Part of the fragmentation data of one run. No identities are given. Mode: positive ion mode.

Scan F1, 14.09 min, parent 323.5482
productMz = { 291.197, 193.123, 245.191, 292.201, 203.129, 153.092, 273.186, 179.108, 194.127, 293.213, 177.128, 171.103, 185.118, 246.195, 263.202, 175.113, 165.092, 275.202 };
h = { 100, 50, 23, 19, 17, 14, 11, 7, 6, 5, 5, 5, 4, 4, 4, 3, 3, 3 };

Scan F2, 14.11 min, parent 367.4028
productMz = { 291.197, 193.123, 203.129, 365.232, 365.268, 179.108, 263.202, 171.103, 319.228, 325.259, 293.213, 195.124, 246.195, 365.260, 176.970, 335.260, 349.297 };
h = { 100, 46, 17, 13, 7, 7, 4, 4, 3, 3, 3, 3, 3, 2, 2, 2, 2 };

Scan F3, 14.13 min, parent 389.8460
productMz = { 339.255, 293.249, 359.245, 171.139, 307.229, 323.260, 323.223, 213.186, 309.208, 321.244, 341.234, 291.197, 340.258, 371.281, 294.253, 257.176, 225.150, 291.234 };
h = { 100, 92, 39, 38, 34, 32, 30, 29, 27, 27, 25, 24, 24, 22, 21, 21, 18, 17 };

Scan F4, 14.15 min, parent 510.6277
productMz = { 331.286, 313.276, 332.290, 314.279, 374.292, 379.248, 395.243, 475.329 };
h = { 100, 84, 21, 17, 5, 4, 4, 3 };

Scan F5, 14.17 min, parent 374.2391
productMz = { 331.286, 313.276, 311.223, 293.213, 325.239, 312.227, 326.243, 294.216, 275.202, 323.260 };
h = { 100, 56, 37, 30, 30, 7, 6, 6, 4, 3 };

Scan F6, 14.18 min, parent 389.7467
productMz = { 339.255, 313.276, 307.229, 293.249, 340.258, 325.239, 331.286, 371.281, 289.218, 341.234, 308.232, 321.244, 359.245, 294.253, 311.224, 213.186, 271.207, 309.208 };
h = { 100, 46, 38, 29, 25, 24, 22, 12, 12, 10, 8, 8, 7, 7, 7, 6, 5, 5 };

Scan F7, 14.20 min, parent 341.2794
productMz = { 291.234, 307.229, 339.252, 263.238, 339.256, 309.244, 331.286, 211.098, 308.232, 275.202, 245.228, 273.223, 292.237, 327.255, 281.249, 277.218, 271.207, 197.155 };
h = { 100, 76, 69, 60, 48, 46, 37, 29, 26, 23, 23, 20, 19, 17, 17, 17, 15, 15 };

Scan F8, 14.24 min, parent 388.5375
productMz = { 339.255, 293.249, 307.229, 371.281, 340.258, 294.253, 295.265, 263.238, 385.295, 289.218, 261.223, 308.232, 386.298, 321.244, 325.239, 243.212, 341.271, 197.155 };
h = { 100, 82, 47, 21, 21, 16, 13, 12, 11, 10, 10, 9, 8, 8, 6, 6, 5, 5 };

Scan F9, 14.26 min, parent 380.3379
productMz = { 195.124, 339.255, 196.127, 371.281, 363.313, 177.113, 243.212, 289.218, 183.139, 263.239, 364.316 };
h = { 100, 67, 11, 9, 6, 5, 3, 3, 2, 2, 2 };

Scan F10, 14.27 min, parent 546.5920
productMz = { 529.376, 530.380, 393.264, 339.255, 335.260, 403.235, 371.281, 509.350, 177.113, 182.136, 307.228, 291.234, 531.382, 309.244, 379.247, 321.245, 176.970 };
h = { 100, 33, 28, 13, 10, 10, 7, 6, 6, 5, 5, 5, 5, 5, 5, 4, 4 };

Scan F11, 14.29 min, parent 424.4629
productMz = { 239.150, 407.339, 240.154, 339.255, 379.248, 177.113, 422.298, 422.262, 176.969, 408.343 };
h = { 100, 14, 12, 9, 7, 4, 3, 3, 3, 3 };

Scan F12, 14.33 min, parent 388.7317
productMz = { 293.249, 339.255, 366.324, 203.129, 307.229, 261.223, 325.239, 263.238, 294.253, 197.118, 340.258, 197.155, 363.313, 327.253, 229.145, 295.265, 386.298, 243.212 };
h = { 100, 67, 39, 32, 28, 25, 22, 21, 20, 19, 17, 17, 17, 16, 16, 15, 14, 14 };

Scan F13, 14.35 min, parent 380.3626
productMz = { 195.124, 293.249, 339.255, 363.313, 196.127, 261.223, 294.253, 190.126, 223.119, 177.113, 349.297, 243.212, 229.217, 378.272, 322.297 };
h = { 100, 21, 11, 10, 10, 5, 5, 4, 4, 4, 4, 3, 3, 2, 2 };

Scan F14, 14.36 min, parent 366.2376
productMz = { 349.297, 195.124, 350.300, 177.113, 243.233, 196.127, 339.255, 364.255, 309.205, 366.235, 151.097, 189.113, 197.118, 176.969, 363.313, 263.239, 333.244 };
h = { 100, 78, 21, 19, 9, 8, 7, 6, 5, 5, 3, 3, 3, 3, 3, 3, 3 };

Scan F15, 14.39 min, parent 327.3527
productMz = { 277.218, 195.124, 293.213, 265.218, 259.207, 279.233, 313.239, 295.228, 176.970, 169.123, 241.196 };
h = { 100, 93, 45, 42, 40, 40, 39, 34, 33, 31, 29 };

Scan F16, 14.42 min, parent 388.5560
productMz = { 339.255, 293.249, 307.229, 340.258, 325.239, 294.253, 263.238, 261.223, 371.281, 308.232, 295.265, 289.218, 183.103, 215.129, 341.234, 279.233, 321.244, 374.292 };
h = { 100, 98, 51, 21, 21, 20, 19, 14, 12, 11, 11, 10, 10, 10, 9, 9, 8, 8 };

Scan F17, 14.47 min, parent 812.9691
productMz = { 539.291, 313.275, 551.506, 569.517, 540.295, 552.510, 314.279, 270.856, 570.520, 331.286, 465.255, 271.191, 245.176, 777.523, 176.969, 553.513, 541.285 };
h = { 100, 92, 65, 44, 29, 26, 19, 16, 15, 12, 11, 9, 7, 7, 7, 6, 6 };

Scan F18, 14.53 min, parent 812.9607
productMz = { 313.275, 539.291, 551.506, 569.517, 540.294, 552.510, 570.521, 314.279, 219.212, 270.856, 465.254, 331.286, 271.190, 409.259, 407.280, 553.513, 388.307, 351.253 };
h = { 100, 92, 62, 34, 26, 24, 17, 17, 16, 15, 12, 9, 9, 7, 6, 6, 5, 5 };

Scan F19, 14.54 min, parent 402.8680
productMz = { 307.265, 353.271, 335.260, 337.276, 385.297, 321.244, 354.274, 308.268, 309.281, 303.234, 401.232, 401.268, 369.302, 215.165, 157.087, 189.113, 275.239, 229.181 };
h = { 100, 78, 34, 28, 27, 26, 24, 22, 13, 12, 12, 12, 11, 10, 10, 9, 9, 9 };

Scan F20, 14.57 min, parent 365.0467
productMz = { 363.253, 363.289, 307.226, 353.270, 251.048, 307.265, 176.970 };
h = { 100, 38, 31, 18, 17, 16, 15 };

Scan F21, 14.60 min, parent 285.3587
productMz = { 217.196, 271.228, 235.207, 253.218, 161.133, 218.200, 179.144, 272.232, 175.149, 165.128, 207.212, 153.128, 151.149, 225.223, 193.196, 151.113, 189.165, 236.210 };
h = { 100, 82, 44, 28, 26, 17, 16, 15, 15, 15, 14, 10, 9, 9, 9, 8, 7, 7 };

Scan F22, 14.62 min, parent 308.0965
productMz = { 285.244, 277.218, 179.144, 271.228, 217.196, 241.196, 259.207, 151.113, 161.133, 235.207, 175.149, 278.221, 193.160, 185.134, 163.113, 173.133, 231.212, 275.202 };
h = { 100, 53, 32, 29, 19, 18, 18, 17, 17, 11, 11, 10, 9, 9, 8, 8, 8, 8 };

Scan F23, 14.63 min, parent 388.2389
productMz = { 325.239, 307.229, 339.255, 326.243, 308.232, 340.258, 337.276, 289.218, 305.249, 241.196, 176.093, 263.238, 175.149, 371.281, 253.218, 321.244, 193.160, 305.213 };
h = { 100, 81, 80, 19, 18, 17, 9, 7, 4, 4, 3, 3, 3, 3, 3, 3, 2, 2 };

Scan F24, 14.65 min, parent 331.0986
productMz = { 325.239, 308.231, 329.210, 263.238, 289.218, 176.970, 249.186 };
h = { 100, 31, 19, 17, 16, 12, 12 };

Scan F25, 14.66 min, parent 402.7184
productMz = { 353.271, 321.244, 354.274, 307.265, 201.150, 385.297, 322.248, 303.234, 355.250, 335.260, 339.255, 337.276, 308.268, 285.223, 183.139, 386.300, 355.278, 277.254 };
h = { 100, 48, 26, 15, 13, 13, 11, 11, 6, 6, 4, 4, 4, 3, 3, 3, 3, 3 };

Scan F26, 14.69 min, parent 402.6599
productMz = { 353.271, 321.244, 354.274, 307.265, 285.244, 385.297, 303.234, 201.150, 322.248, 339.255, 309.244, 388.308, 335.260, 371.281, 355.250, 308.268, 293.249, 277.254 };
h = { 100, 59, 29, 28, 17, 16, 12, 11, 10, 9, 8, 8, 7, 7, 7, 6, 6, 5 };

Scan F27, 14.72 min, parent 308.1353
productMz = { 277.218, 203.129, 278.221, 241.196, 161.133, 259.207, 185.134, 175.149, 173.133, 149.133, 153.092, 171.118, 217.196, 207.139, 231.212, 163.149, 221.155, 189.129 };
h = { 100, 21, 18, 17, 13, 13, 9, 8, 7, 7, 7, 6, 6, 6, 6, 6, 6, 5 };

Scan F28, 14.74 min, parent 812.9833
productMz = { 277.218, 313.276, 539.291, 551.506, 241.197, 569.517, 540.295, 552.510, 175.149, 314.279, 570.521, 270.856, 207.139, 235.171, 242.200, 331.286, 307.226, 199.149 };
h = { 100, 76, 72, 45, 44, 34, 20, 19, 16, 13, 12, 11, 11, 9, 9, 9, 8, 7 };

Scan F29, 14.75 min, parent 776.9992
productMz = { 371.103, 503.110, 445.122, 277.218, 741.199, 429.091, 742.200, 389.114, 299.063, 519.141, 504.109, 297.084, 743.197, 372.102, 505.107, 355.072, 446.121, 373.100 };
h = { 100, 78, 57, 56, 47, 39, 32, 32, 28, 27, 27, 27, 27, 21, 19, 15, 14, 13 };

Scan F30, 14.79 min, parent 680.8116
productMz = { 483.371, 484.374, 245.140, 313.275, 663.457, 501.382, 325.239, 161.124, 307.226, 502.384, 664.461, 314.279, 277.218, 485.377, 176.969, 227.129 };
h = { 100, 32, 31, 24, 19, 15, 9, 8, 6, 6, 6, 6, 5, 4, 4, 4 };

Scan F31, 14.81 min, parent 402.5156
productMz = { 307.265, 353.271, 321.244, 339.255, 308.268, 211.170, 275.239, 354.274, 385.297, 309.281, 277.254, 303.234, 335.260, 213.150, 257.228, 225.186, 241.218, 322.247 };
h = { 100, 65, 32, 30, 23, 22, 20, 19, 17, 15, 14, 13, 12, 10, 9, 9, 7, 7 };

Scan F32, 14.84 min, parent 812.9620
productMz = { 313.276, 539.291, 551.506, 569.517, 552.510, 540.295, 314.279, 570.520, 270.856, 465.254, 331.286, 777.521, 271.190, 176.969, 284.296, 183.837 };
h = { 100, 94, 66, 40, 23, 22, 19, 17, 15, 10, 10, 7, 7, 6, 6, 5 };

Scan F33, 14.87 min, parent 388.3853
productMz = { 325.239, 339.255, 307.229, 326.243, 340.258, 289.218, 308.232, 371.281, 337.276, 311.260, 305.249, 279.233, 298.349 };
h = { 100, 58, 39, 21, 13, 10, 8, 5, 4, 4, 3, 2, 2 };

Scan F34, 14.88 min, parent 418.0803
productMz = { 325.239, 203.129, 245.176, 387.276, 307.229, 367.286, 401.292, 231.160, 185.118, 217.145, 289.218, 388.280, 369.266, 321.281, 335.260, 227.165, 349.276, 259.192 };
h = { 100, 54, 38, 37, 37, 16, 14, 14, 14, 12, 10, 8, 7, 6, 6, 6, 5, 5 };

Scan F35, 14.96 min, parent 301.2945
productMz = { 287.223, 191.181, 209.191, 201.165, 288.227, 299.352, 269.213, 237.186, 241.218, 219.176, 192.184, 255.197, 210.195, 173.134, 297.244, 202.168, 177.165, 149.133 };
h = { 100, 37, 36, 31, 18, 14, 13, 13, 10, 10, 8, 6, 6, 6, 5, 5, 3, 3 };

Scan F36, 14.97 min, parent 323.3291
productMz = { 321.242, 287.223, 191.181, 314.279, 291.234, 307.265, 302.242, 237.186, 299.352, 176.969 };
h = { 100, 66, 35, 35, 27, 26, 25, 25, 25, 24 };

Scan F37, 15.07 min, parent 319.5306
productMz = { 151.097, 152.101, 195.124, 289.218, 169.196 };
h = { 100, 6, 4, 3, 2 };

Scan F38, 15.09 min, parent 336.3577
productMz = { 151.097, 319.286, 320.289, 303.234, 257.249, 152.101, 304.237, 169.196 };
h = { 100, 77, 18, 16, 12, 6, 4, 3 };

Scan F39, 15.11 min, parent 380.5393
productMz = { 363.312, 195.124, 364.316, 257.249, 177.113, 319.286, 196.127, 365.320 };
h = { 100, 30, 24, 8, 7, 6, 3, 2 };

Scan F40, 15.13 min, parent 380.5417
productMz = { 363.313, 195.124, 336.313, 364.316, 177.113, 257.249, 320.289, 337.316, 196.127, 341.268, 365.320, 342.271, 343.286, 319.265, 319.286 };
h = { 100, 52, 30, 28, 10, 8, 6, 5, 4, 4, 3, 3, 3, 3, 3 };

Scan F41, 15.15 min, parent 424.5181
productMz = { 407.339, 363.313, 408.342, 336.313, 239.150, 195.124, 422.298, 257.249, 177.113, 301.275, 416.340, 364.316, 409.346, 258.252, 221.140, 386.298 };
h = { 100, 29, 23, 20, 20, 16, 15, 11, 8, 5, 5, 3, 3, 2, 2, 2 };

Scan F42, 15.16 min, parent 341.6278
productMz = { 279.233, 195.124, 189.113, 233.228, 157.160, 261.223, 243.212, 311.260, 171.103, 239.150, 177.113, 307.229, 277.218, 176.969, 217.127, 280.237, 275.202, 291.233 };
h = { 100, 92, 69, 55, 48, 47, 43, 36, 36, 29, 22, 21, 19, 16, 16, 16, 15, 15 };

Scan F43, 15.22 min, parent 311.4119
productMz = { 279.233, 183.139, 261.223, 169.123, 280.237, 243.212, 251.238, 184.142, 233.228, 161.133, 298.348, 299.260, 195.175, 169.160, 267.233, 245.228, 159.118, 259.207 };
h = { 100, 86, 28, 23, 20, 19, 12, 12, 12, 10, 9, 8, 8, 8, 8, 7, 7, 7 };

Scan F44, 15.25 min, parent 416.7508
productMz = { 367.286, 335.260, 321.281, 415.045, 368.290, 351.291, 369.266, 353.271, 399.313, 317.249, 383.318, 319.265, 336.263, 349.276, 322.284, 176.969, 245.176, 169.123 };
h = { 100, 48, 31, 23, 23, 22, 16, 15, 15, 13, 9, 9, 8, 7, 5, 5, 5, 5 };

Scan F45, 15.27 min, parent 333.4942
productMz = { 303.234, 331.226, 301.239, 321.281, 304.237, 176.969, 151.097, 255.233, 317.249, 265.218, 223.207 };
h = { 100, 72, 34, 32, 16, 15, 15, 15, 14, 14, 13 };

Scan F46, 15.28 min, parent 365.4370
productMz = { 333.242, 279.233, 363.253, 311.260, 264.242, 280.237, 331.226, 246.231, 176.970, 328.295, 296.268 };
h = { 100, 40, 18, 12, 9, 8, 6, 6, 6, 5, 5 };

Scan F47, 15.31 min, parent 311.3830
productMz = { 279.233, 261.223, 243.212, 280.237, 153.128, 233.228, 173.133, 219.212, 161.133, 159.118, 231.212, 244.216, 149.097, 187.149, 262.226, 181.123, 167.108, 149.133 };
h = { 100, 41, 25, 19, 15, 14, 10, 10, 10, 7, 6, 6, 6, 6, 6, 6, 6, 6 };

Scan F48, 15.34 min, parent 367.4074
productMz = { 333.242, 365.268, 279.233, 280.237, 261.223, 333.247, 319.265, 311.260, 335.257, 334.244, 176.970, 365.187 };
h = { 100, 22, 22, 21, 14, 13, 11, 9, 9, 7, 7, 7 };

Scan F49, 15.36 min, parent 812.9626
productMz = { 313.275, 539.291, 551.506, 569.517, 333.242, 552.510, 540.295, 570.521, 314.279, 270.856, 465.254, 331.286, 777.523, 271.190, 368.287, 183.837 };
h = { 100, 95, 63, 36, 26, 23, 22, 17, 17, 15, 11, 11, 7, 6, 6, 5 };

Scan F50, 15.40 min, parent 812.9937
productMz = { 313.276, 539.291, 551.506, 569.517, 416.339, 540.295, 777.238, 552.510, 314.279, 421.295, 270.856, 570.521, 779.234, 432.334, 437.290, 331.286, 465.255, 271.190 };
h = { 100, 87, 54, 35, 28, 21, 20, 19, 15, 14, 13, 13, 10, 10, 9, 9, 8, 7 };

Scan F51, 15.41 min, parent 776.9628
productMz = { 371.103, 503.110, 445.122, 741.199, 429.091, 389.114, 742.200, 299.063, 504.110, 519.142, 297.084, 372.102, 743.197, 505.107, 446.121, 373.100, 355.072, 744.198 };
h = { 100, 74, 57, 44, 37, 30, 30, 30, 25, 25, 24, 22, 21, 17, 13, 13, 12, 11 };

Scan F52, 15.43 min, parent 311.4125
productMz = { 233.228, 243.212, 261.223, 279.233, 234.231, 149.133, 161.133, 163.149, 167.144, 175.149, 177.165, 273.259, 151.149, 173.133, 179.144, 217.196, 244.215, 280.237 };
h = { 100, 43, 41, 40, 18, 17, 16, 15, 14, 14, 14, 13, 13, 12, 11, 10, 10, 10 };

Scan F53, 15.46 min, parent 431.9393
productMz = { 203.129, 259.192, 401.292, 381.302, 185.118, 415.308, 335.296, 233.122, 245.176, 402.295, 365.307, 363.291, 349.276, 217.145, 204.132, 383.281, 382.305, 331.265 };
h = { 100, 49, 43, 33, 24, 24, 13, 12, 11, 11, 10, 10, 9, 9, 9, 8, 8, 7 };

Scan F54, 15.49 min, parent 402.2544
productMz = { 339.255, 353.271, 321.244, 340.258, 354.274, 303.234, 333.281, 351.291, 322.248, 383.318, 311.260, 319.265, 323.260, 334.284, 352.295, 369.302, 252.234, 304.237 };
h = { 100, 56, 38, 22, 13, 13, 12, 11, 8, 7, 6, 6, 4, 4, 3, 3, 3, 3 };

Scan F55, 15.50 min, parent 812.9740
productMz = { 313.276, 539.291, 551.506, 569.517, 540.295, 314.279, 552.510, 303.234, 353.271, 570.520, 270.856, 407.279, 340.258, 331.286, 311.260, 252.234, 465.254, 271.190 };
h = { 100, 92, 63, 42, 23, 20, 18, 17, 16, 15, 15, 13, 12, 10, 9, 7, 7, 6 };

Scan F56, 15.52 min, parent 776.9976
productMz = { 371.103, 503.110, 445.122, 741.199, 429.091, 742.200, 389.114, 299.063, 519.142, 297.084, 372.103, 504.110, 743.197, 505.107, 446.121, 373.100, 353.271, 355.072 };
h = { 100, 79, 60, 44, 41, 33, 31, 31, 27, 26, 25, 25, 21, 16, 15, 14, 13, 12 };

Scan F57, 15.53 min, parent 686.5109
productMz = { 371.103, 355.072, 372.102, 684.207, 373.100, 373.083, 372.108, 429.091, 356.071, 297.084, 299.063, 357.069, 447.102, 374.082, 389.114, 223.065, 430.090, 445.122 };
h = { 100, 34, 26, 14, 14, 12, 9, 8, 8, 6, 5, 5, 3, 3, 3, 3, 2, 2 };

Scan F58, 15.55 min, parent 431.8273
productMz = { 371.103, 189.113, 381.302, 355.072, 171.103, 335.296, 363.291, 372.107, 373.083, 299.223, 351.255, 245.228, 349.276, 273.207, 233.122, 263.238, 382.305, 415.308 };
h = { 100, 25, 20, 14, 11, 10, 9, 9, 9, 8, 8, 8, 7, 6, 6, 6, 6, 6 };

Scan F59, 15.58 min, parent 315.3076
productMz = { 301.239, 205.196, 223.207, 302.242, 215.181, 251.202, 283.228, 255.233, 311.260, 233.191, 206.200, 149.133, 224.210, 269.213, 216.184, 151.113, 313.237, 284.232 };
h = { 100, 38, 34, 19, 18, 16, 13, 10, 9, 8, 7, 6, 6, 5, 4, 4, 4, 3 };

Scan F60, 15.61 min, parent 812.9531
productMz = { 337.237, 539.291, 313.275, 551.506, 569.517, 552.510, 540.295, 314.279, 270.856, 570.521, 465.254, 331.286, 271.190, 777.521, 183.837, 553.512, 541.298, 176.969 };
h = { 100, 93, 89, 59, 40, 22, 21, 17, 14, 12, 9, 8, 7, 6, 5, 5, 4, 4 };

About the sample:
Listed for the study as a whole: Synechococcus, environmental samples
MS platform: solariX
Study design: Interlaboratory study of marine dissolved organic matter and algae extracts analysed by LC-MS. Samples A (with 5, 15 and 45 M additions or dilutions) and M are run in triplicate alongside a blank and a QC.
Preparation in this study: Solid-phase extraction of DOM (PPL), LC-MS/MS in positive mode on a solariX instrument.
Method: positive mode MS2, solariX
Material: marine dissolved organic matter extract
Dataset: DOM Interlab-LCMS 2021- Lab 023
Accession: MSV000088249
